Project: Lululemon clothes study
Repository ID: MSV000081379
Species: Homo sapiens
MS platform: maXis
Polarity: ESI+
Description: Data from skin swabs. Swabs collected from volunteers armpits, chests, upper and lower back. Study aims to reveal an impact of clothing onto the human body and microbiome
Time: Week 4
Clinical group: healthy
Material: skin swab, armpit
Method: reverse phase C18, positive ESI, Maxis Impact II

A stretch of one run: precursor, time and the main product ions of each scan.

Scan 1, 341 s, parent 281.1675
95.087	7
133.062	12
134.055	7
145.075	7
148.086	7
151.021	5
155.039	6
174.093	12
185.059	6
186.133	6
194.879	6
203.109	35
204.120	9
211.075	6
212.200	6
223.087	6
228.067	6
231.089	12
231.115	6
232.132	7
235.202	8
238.109	6
240.098	6
249.098	9
261.141	7
263.196	9
273.148	6
281.169	100

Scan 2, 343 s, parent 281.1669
81.905	12
113.065	18
114.093	9
145.070	13
149.099	17
173.050	10
174.088	37
184.074	20
187.112	12
192.954	13
199.071	14
203.113	27
209.067	16
213.092	14
225.087	14
225.136	19
231.127	12
232.131	17
232.926	14
247.086	15
249.101	17
252.148	12
258.160	14
260.143	41
265.257	12
279.141	14
281.167	100

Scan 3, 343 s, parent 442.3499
85.029	16
109.100	14
115.113	15
133.087	16
139.068	13
143.001	12
171.114	12
173.063	19
173.092	13
184.177	15
199.161	14
263.079	13
268.103	15
275.097	12
277.165	12
317.171	12
352.174	14
353.131	14
383.396	14
414.726	12
423.335	28
425.256	13
432.191	14
433.165	16
434.272	13
440.290	16
440.358	18
442.351	100

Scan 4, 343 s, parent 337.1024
87.052	26
89.059	17
95.085	26
105.046	26
117.087	22
133.084	21
135.085	20
140.032	21
155.985	20
195.107	16
196.068	20
196.128	19
223.067	21
245.071	21
265.092	20
265.170	18
269.147	21
277.152	23
279.158	23
279.241	26
307.192	16
312.141	21
317.167	16
327.219	20
335.126	16
335.215	30
335.279	39
337.103	100

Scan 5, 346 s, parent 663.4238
142.154	8
177.129	7
183.105	7
211.152	8
216.114	8
240.151	6
286.139	7
299.114	6
303.160	6
335.145	7
336.061	6
337.104	12
357.136	7
377.264	6
403.237	6
432.229	8
454.192	7
468.323	7
513.697	8
545.234	7
603.411	9
604.414	8
639.046	6
660.488	12
661.358	8
661.387	7
661.454	27
663.427	100

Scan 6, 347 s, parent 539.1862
115.072	3
157.122	5
159.135	3
161.134	3
169.122	3
175.136	3
215.096	4
264.998	3
277.181	4
309.171	3
341.301	4
352.203	3
361.196	3
394.170	3
396.736	4
399.167	3
409.112	3
415.278	4
417.163	4
421.159	3
493.260	3
523.377	6
526.375	3
528.717	4
536.364	5
537.298	7
537.340	8
539.187	100

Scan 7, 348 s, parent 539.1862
93.074	8
115.055	6
115.074	14
157.124	7
215.162	6
217.105	8
245.027	6
245.141	8
267.151	7
280.187	6
291.193	6
299.148	7
311.862	6
323.221	7
332.176	6
334.667	6
347.220	7
404.489	6
417.155	7
425.268	7
451.678	7
453.322	6
478.230	7
523.385	18
524.394	9
526.307	6
537.322	8
539.191	100

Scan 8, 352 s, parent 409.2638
95.079	16
109.098	13
135.086	11
169.122	14
175.139	14
181.055	16
190.163	14
204.090	11
204.184	11
205.196	11
208.116	14
219.096	13
242.996	11
243.061	14
243.130	13
277.089	15
285.049	15
325.141	13
331.220	13
351.253	22
361.212	13
367.129	12
375.275	14
393.318	18
406.764	16
407.260	27
407.757	13
409.266	100

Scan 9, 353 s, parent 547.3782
124.053	5
147.078	5
153.091	5
181.031	4
181.119	5
187.042	5
213.116	6
219.137	4
227.055	5
227.127	7
231.173	5
283.192	6
291.177	4
305.137	4
332.191	4
337.101	7
338.134	4
363.236	4
364.185	5
370.330	4
377.260	4
472.193	4
489.317	5
499.141	5
511.289	4
538.752	4
545.354	11
547.382	100

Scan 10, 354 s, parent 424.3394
85.029	11
95.085	5
111.121	6
113.062	6
133.089	5
135.116	7
137.133	5
166.132	5
175.150	6
208.024	6
213.162	5
245.218	5
254.891	6
260.132	5
288.920	6
291.218	5
295.160	4
296.197	5
325.180	5
363.176	6
387.148	4
388.216	5
405.171	7
407.178	4
407.259	6
421.516	4
422.316	4
424.343	100

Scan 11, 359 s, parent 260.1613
79.049	7
113.030	11
173.048	5
174.089	47
183.097	8
189.084	6
191.057	12
194.993	7
203.116	16
204.115	7
205.872	6
208.098	6
209.067	7
212.209	6
219.028	6
225.154	5
229.082	8
231.049	6
231.092	11
231.142	9
232.052	7
233.160	7
235.110	5
238.257	6
247.086	8
249.100	13
250.103	5
260.164	100

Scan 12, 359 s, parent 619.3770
134.963	7
184.077	9
199.099	7
217.140	7
225.186	7
227.031	10
233.075	7
240.099	8
243.166	8
260.158	7
298.126	7
310.187	9
336.177	7
337.127	8
339.116	6
347.146	9
350.196	7
353.206	7
359.080	6
386.170	8
407.221	7
429.298	7
478.505	6
504.270	7
557.367	8
597.005	7
616.405	9
619.384	100

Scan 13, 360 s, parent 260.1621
139.107	7
157.921	11
168.977	11
172.982	10
173.045	6
173.102	6
174.086	12
183.094	10
191.059	11
201.153	8
202.174	6
203.035	5
203.113	19
204.116	9
205.089	8
207.088	10
209.069	8
215.102	5
223.084	6
230.135	10
231.089	8
231.136	9
231.159	11
243.213	5
247.084	6
248.091	6
249.101	22
260.165	100

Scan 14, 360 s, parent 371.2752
85.092	13
107.089	15
155.148	8
167.136	8
175.144	8
227.145	11
229.034	9
236.128	11
243.029	8
245.142	9
249.077	11
275.212	8
286.087	8
297.122	8
311.040	10
311.223	12
317.174	8
333.171	7
341.165	11
342.129	11
342.210	10
347.157	8
353.267	8
355.282	7
365.181	10
368.813	13
369.184	10
371.273	100

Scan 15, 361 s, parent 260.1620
147.177	7
154.076	15
167.098	14
174.087	28
174.957	4
184.103	19
203.110	97
225.144	12
231.091	13
249.099	29
257.102	10
260.164	100

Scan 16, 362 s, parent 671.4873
109.099	17
117.091	20
131.106	100
137.104	20
149.057	17
157.104	16
159.137	23
175.142	28
181.087	17
183.078	17
189.149	75
190.148	18
207.161	24
233.175	25
247.189	81
259.137	16
265.196	21
269.142	18
311.124	16
327.247	18
353.220	17
365.131	26
428.263	16
464.327	16
498.251	20
668.273	26
669.423	71
669.700	17

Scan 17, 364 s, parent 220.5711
91.060	18
105.034	100
106.038	14
113.053	9
137.060	17
148.987	10
153.128	18
160.991	40
161.095	31
163.079	13
170.973	11
178.999	12
180.003	13
192.028	13
197.011	25
200.986	13
202.015	18
209.038	20
209.066	19
209.096	14
209.217	13
211.024	9
215.021	76
215.046	12
216.029	12
217.016	14
218.068	18
219.031	9

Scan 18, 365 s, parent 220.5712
95.093	18
96.090	19
105.034	100
106.039	47
107.040	19
148.985	19
156.982	21
160.992	55
161.096	50
162.106	21
162.997	12
163.076	19
167.021	16
175.031	15
179.004	12
180.003	20
196.992	20
197.013	46
201.006	17
201.136	12
201.984	11
202.004	20
209.062	45
215.024	92
216.029	27
217.023	24
218.069	40
219.021	17

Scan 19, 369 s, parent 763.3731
163.078	9
169.120	9
248.211	9
249.125	9
321.141	16
365.135	39
366.140	16
381.105	10
400.112	16
416.087	10
419.190	17
421.232	100
422.234	31
423.198	10
437.090	11
439.238	12
473.206	9
516.450	9
519.278	9
544.156	9
570.235	10
581.407	9
583.782	9
590.329	10
592.349	9
760.525	15
761.419	12
761.495	17

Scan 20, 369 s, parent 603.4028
99.046	13
133.084	11
134.099	14
165.089	12
265.139	22
267.133	12
268.169	12
310.111	12
317.108	12
329.189	15
340.192	14
365.136	31
389.822	12
399.332	12
404.322	11
414.184	12
415.238	11
426.346	17
433.220	14
433.705	15
453.340	12
478.192	12
488.930	12
561.357	37
563.379	13
571.662	14
601.383	38
603.409	100

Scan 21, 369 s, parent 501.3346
95.085	6
173.157	6
186.166	5
192.175	5
196.085	7
196.141	4
210.114	8
213.118	6
226.048	6
233.082	5
237.143	5
264.156	6
269.060	4
273.214	4
312.169	5
319.115	5
319.172	4
327.247	7
335.237	5
349.150	6
363.130	8
365.138	5
371.166	5
469.686	6
483.345	5
484.358	5
485.317	5
501.339	100

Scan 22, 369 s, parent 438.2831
81.028	85
95.085	83
142.095	70
145.102	67
149.136	83
175.139	78
186.104	100
193.126	72
211.022	63
217.053	63
223.127	95
227.029	87
239.088	63
244.243	63
249.097	72
261.168	60
278.161	63
313.124	60
347.114	80
371.212	72
396.781	67
406.150	70
419.274	78
419.347	75
422.215	63
430.245	65
436.280	65
436.338	72

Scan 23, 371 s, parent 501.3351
111.116	6
127.133	7
178.886	6
189.161	6
191.070	5
232.128	6
233.014	5
249.106	5
257.927	6
258.208	5
275.103	5
275.708	5
289.090	6
293.226	6
311.185	5
323.079	5
330.201	5
332.246	5
339.226	5
341.276	8
343.151	6
355.744	6
390.187	6
410.229	7
444.206	5
445.752	6
449.713	5
501.339	100

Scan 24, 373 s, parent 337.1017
95.081	18
97.101	11
109.104	11
125.051	13
155.106	15
157.017	9
173.026	14
173.050	15
174.094	19
181.052	11
202.097	19
203.111	18
205.078	11
211.203	16
219.143	12
231.094	15
245.226	10
249.099	10
277.142	9
303.223	9
310.187	15
310.696	9
316.182	10
335.113	15
335.169	12
335.210	12
335.345	12
337.100	100

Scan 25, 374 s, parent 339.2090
107.083	10
115.017	8
127.110	11
165.086	9
173.046	11
173.084	11
174.088	16
183.183	8
203.025	10
203.111	24
209.073	8
226.114	12
231.084	8
232.134	16
249.098	15
250.102	8
252.142	9
261.154	10
264.250	11
272.089	9
289.128	8
301.141	8
303.147	8
307.148	17
318.165	9
318.196	8
337.105	16
339.210	100

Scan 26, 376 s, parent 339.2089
104.091	6
130.986	5
131.088	7
174.091	11
175.092	7
177.145	5
191.057	5
203.110	19
203.172	6
230.084	5
231.091	8
231.125	5
232.094	6
247.091	5
249.100	7
250.105	5
267.111	6
287.100	6
289.132	14
305.128	6
307.142	6
312.289	5
318.176	5
318.688	7
319.196	5
323.179	5
337.108	19
339.212	100

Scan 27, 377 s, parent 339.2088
95.085	6
97.062	6
145.070	6
148.970	8
174.086	11
189.032	8
191.036	6
191.058	9
202.098	6
203.111	18
204.110	6
205.082	6
209.072	12
231.090	9
232.134	24
247.081	6
249.068	6
263.123	6
271.124	6
289.104	7
289.129	12
307.139	7
311.223	7
316.147	6
321.256	6
337.038	6
337.104	17
339.211	100

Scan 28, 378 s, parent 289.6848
149.121	14
153.067	19
154.076	13
157.091	14
174.091	23
176.081	11
187.028	10
191.058	21
203.064	10
203.108	91
204.104	31
206.075	14
209.053	11
213.060	11
231.088	39
232.135	27
234.159	16
247.120	16
249.098	53
262.217	13
267.110	10
273.233	9
275.219	14
281.201	14
287.106	12
288.109	11
289.688	100

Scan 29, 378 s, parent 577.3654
149.133	6
161.098	6
171.075	7
190.014	6
191.116	9
194.062	6
245.072	6
262.201	8
267.160	7
295.225	6
296.227	6
301.138	7
307.185	6
371.142	10
371.247	6
381.165	6
383.216	6
399.251	6
429.277	7
431.128	6
517.268	6
542.215	6
553.359	6
573.834	21
574.370	10
574.846	9
575.374	19
577.371	100

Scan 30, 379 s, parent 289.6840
112.889	8
113.059	16
114.062	20
115.008	11
154.074	32
155.074	20
163.099	16
174.090	73
184.991	11
189.044	13
191.061	12
203.111	100
204.113	11
205.036	11
205.107	15
209.033	8
209.066	22
217.208	13
231.061	8
231.088	26
233.060	11
233.133	13
235.095	14
249.103	38
250.106	13
273.250	15
287.112	12
289.685	74

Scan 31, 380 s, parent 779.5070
127.113	20
173.108	14
201.128	17
201.148	13
211.091	15
229.203	15
275.133	14
303.220	17
311.125	14
331.229	18
359.194	19
361.231	14
380.151	13
397.212	15
439.240	15
471.237	14
487.231	14
506.348	15
600.792	15
620.987	14
621.389	17
629.892	17
719.492	20
727.409	17
757.414	13
777.458	13
777.539	15
779.514	100

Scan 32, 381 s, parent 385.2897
115.074	3
123.112	4
133.088	3
154.824	3
173.118	5
177.129	3
213.043	4
217.076	5
226.105	7
238.125	4
240.059	2
247.064	5
259.089	3
271.046	3
283.132	3
287.123	3
295.070	4
301.184	4
308.024	3
327.180	3
334.180	5
337.223	4
363.164	3
369.192	4
378.204	3
383.277	22
383.334	4
385.293	100

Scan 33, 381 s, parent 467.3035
115.114	8
117.092	13
119.071	6
123.079	6
133.098	5
162.088	5
168.124	6
171.099	5
173.153	13
174.150	5
181.090	6
193.048	5
193.076	5
231.194	13
246.129	5
249.100	5
271.000	5
273.165	5
311.227	5
385.292	10
387.196	5
423.328	9
447.288	5
449.362	7
464.314	5
464.808	6
465.293	11
467.309	100

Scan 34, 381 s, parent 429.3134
85.031	14
123.081	12
127.110	12
127.171	10
190.209	10
191.039	12
195.032	11
211.114	9
252.066	10
263.202	9
271.167	9
285.102	13
290.219	11
300.100	12
301.077	10
315.234	10
321.070	11
323.104	9
363.243	9
373.129	9
377.260	9
387.160	10
411.287	13
425.170	11
426.376	13
427.297	11
427.360	35
429.317	100

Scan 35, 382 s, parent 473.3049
95.081	5
121.102	5
133.086	5
146.111	5
153.094	5
179.179	6
217.126	5
237.179	6
255.225	5
281.235	5
311.246	5
313.197	6
315.185	7
323.265	5
345.242	5
359.156	5
378.933	6
385.247	8
397.170	7
416.387	5
427.301	14
429.267	5
437.341	10
439.363	5
453.335	6
459.299	5
471.306	9
473.309	100

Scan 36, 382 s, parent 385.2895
108.087	6
116.057	8
123.039	7
189.107	6
200.792	6
204.084	6
245.068	5
247.033	5
254.129	5
268.084	5
283.189	4
287.089	4
299.186	7
302.814	5
307.193	8
309.266	5
324.118	5
326.179	5
327.190	5
335.951	13
359.839	5
361.136	3
367.198	5
373.183	7
383.151	4
383.217	5
383.283	6
385.292	100

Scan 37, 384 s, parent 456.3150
90.062	30
101.060	24
115.074	27
117.091	100
133.084	27
157.097	43
166.096	23
175.130	48
176.137	25
217.135	23
227.200	25
251.191	35
263.209	23
274.213	23
283.156	40
329.193	28
331.206	24
349.262	25
351.181	23
380.291	35
385.271	30
389.245	37
390.471	24
411.061	23
431.237	31
440.303	25
454.367	30
456.312	23

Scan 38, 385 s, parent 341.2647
97.106	9
111.081	9
111.112	7
123.119	5
163.073	6
173.121	7
180.081	6
201.156	7
209.071	6
215.129	7
219.208	6
240.207	5
243.213	7
251.115	5
289.131	4
295.183	6
297.267	7
310.195	5
319.161	7
321.142	4
322.256	5
329.760	6
335.131	5
335.171	7
339.116	6
339.216	12
339.714	9
341.266	100

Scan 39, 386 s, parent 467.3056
81.030	13
93.068	11
115.094	12
117.093	10
119.084	14
153.151	14
176.150	10
179.035	14
200.098	10
233.146	9
297.175	10
302.080	12
306.244	9
338.244	14
355.107	10
369.193	13
371.162	10
371.197	13
383.178	9
384.895	11
392.252	12
402.066	12
416.290	9
446.295	10
464.307	14
465.308	14
465.359	11
467.306	100

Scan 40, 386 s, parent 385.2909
90.973	13
91.049	16
105.071	13
125.096	19
139.110	15
181.157	11
197.124	12
211.013	13
225.082	10
227.019	13
239.165	11
245.109	10
247.089	13
275.176	20
285.176	13
291.201	17
299.962	15
303.189	11
307.273	13
309.091	16
318.937	14
324.333	10
355.185	20
369.235	15
372.372	12
383.198	10
383.260	12
385.293	100

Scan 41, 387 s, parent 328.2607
133.100	7
135.118	8
159.114	7
164.156	6
173.132	7
175.108	8
185.135	6
186.131	6
228.182	4
242.202	6
254.196	6
255.165	7
256.187	9
258.129	7
271.020	7
272.261	7
273.880	7
275.097	5
279.129	5
281.210	8
282.278	6
296.232	8
306.973	7
308.899	8
311.192	8
319.884	6
326.226	6
328.263	100

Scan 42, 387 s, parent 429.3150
95.081	24
112.038	25
141.095	18
143.077	19
161.096	19
161.139	19
191.122	26
194.124	22
212.149	17
247.139	25
251.094	17
251.217	19
279.132	20
283.075	17
304.112	22
308.189	19
310.339	20
319.300	18
323.230	17
324.328	42
333.267	26
353.210	20
374.233	27
379.286	20
389.186	19
393.314	22
427.321	21
429.315	100

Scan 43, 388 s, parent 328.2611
99.080	8
114.104	8
137.128	8
141.130	6
147.013	8
147.085	6
157.099	7
159.107	5
168.137	10
173.127	12
185.029	7
185.118	8
188.100	6
199.015	6
227.196	6
233.042	6
249.068	6
254.189	3
256.219	3
266.212	4
282.211	4
282.874	8
291.200	4
309.201	7
316.200	5
325.148	7
328.261	100

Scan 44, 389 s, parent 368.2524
137.976	88
157.122	82
173.048	100
173.105	91
174.087	97
191.180	74
203.114	85
227.136	71
231.046	56
231.090	76
233.139	85
241.069	74
245.062	74
248.990	79
249.109	74
261.077	59
271.118	59
307.140	97
318.169	100
328.265	62
333.187	79
339.718	71
349.179	68
352.256	68
353.678	79
366.141	62
366.275	62
366.317	65

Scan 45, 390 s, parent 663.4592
137.130	6
181.092	6
184.073	9
237.259	5
247.201	5
255.161	5
287.136	5
289.215	5
302.104	5
337.097	5
338.112	5
351.259	5
353.236	5
356.913	5
368.225	5
383.158	5
417.310	5
418.328	5
445.281	5
454.260	5
492.410	6
572.342	8
601.407	5
609.000	6
661.388	5
661.398	5
661.444	23
663.465	100

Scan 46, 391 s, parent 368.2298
124.994	6
173.026	6
174.091	10
203.114	34
204.110	8
205.110	6
213.083	7
231.092	8
232.134	16
239.150	6
243.142	7
249.100	8
261.155	12
265.978	6
267.054	6
289.130	11
289.260	6
290.172	6
307.140	14
329.173	6
330.166	6
339.212	7
339.703	7
340.225	7
347.173	12
349.068	7
352.264	6
368.234	100

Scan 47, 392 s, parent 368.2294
85.103	4
99.082	4
147.071	4
154.069	5
173.048	12
174.093	4
180.110	5
203.113	10
223.085	7
230.078	4
231.089	6
231.160	5
232.134	15
249.100	8
256.171	4
261.151	4
263.079	6
273.115	5
289.132	10
305.123	5
307.140	14
308.143	5
328.077	4
341.184	5
347.171	14
348.182	6
351.171	7
368.232	100

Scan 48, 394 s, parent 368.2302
107.070	11
121.101	10
127.108	12
165.165	12
173.087	13
174.092	16
175.094	13
177.105	10
191.055	11
203.112	56
215.190	10
223.111	14
229.079	18
231.085	13
232.136	11
239.235	17
261.153	14
267.112	10
285.159	11
288.173	10
303.147	13
309.131	11
310.131	10
326.193	13
327.110	11
339.218	11
347.178	19
368.232	100

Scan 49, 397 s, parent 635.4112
95.050	7
177.174	7
181.122	6
205.016	7
206.089	6
213.167	7
235.132	6
248.176	8
281.221	9
286.172	7
289.060	7
302.180	8
308.230	6
310.216	6
318.207	5
347.113	6
347.217	7
349.175	6
349.239	7
373.232	7
379.231	6
435.339	6
474.050	7
481.756	6
541.890	7
615.375	6
615.436	6
635.413	100

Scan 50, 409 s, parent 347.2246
154.073	3
163.076	3
165.042	2
173.048	5
174.090	7
175.089	3
176.078	2
202.106	3
203.084	2
203.110	15
209.076	4
213.085	4
231.089	10
231.119	3
232.132	7
242.781	2
247.087	4
251.143	2
253.078	2
261.138	3
269.121	2
288.115	2
289.133	4
307.139	4
307.255	2
318.201	6
327.143	2
347.225	100

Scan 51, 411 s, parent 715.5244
115.111	49
116.116	15
159.138	16
171.099	15
173.154	100
188.841	20
191.162	15
231.195	66
232.202	23
233.124	16
237.060	17
249.205	29
289.236	15
347.177	22
347.232	17
347.303	19
350.267	16
384.271	16
384.755	18
389.233	15
398.254	16
405.320	15
482.395	15
655.493	70
656.516	30
656.564	17
657.505	20
679.478	22
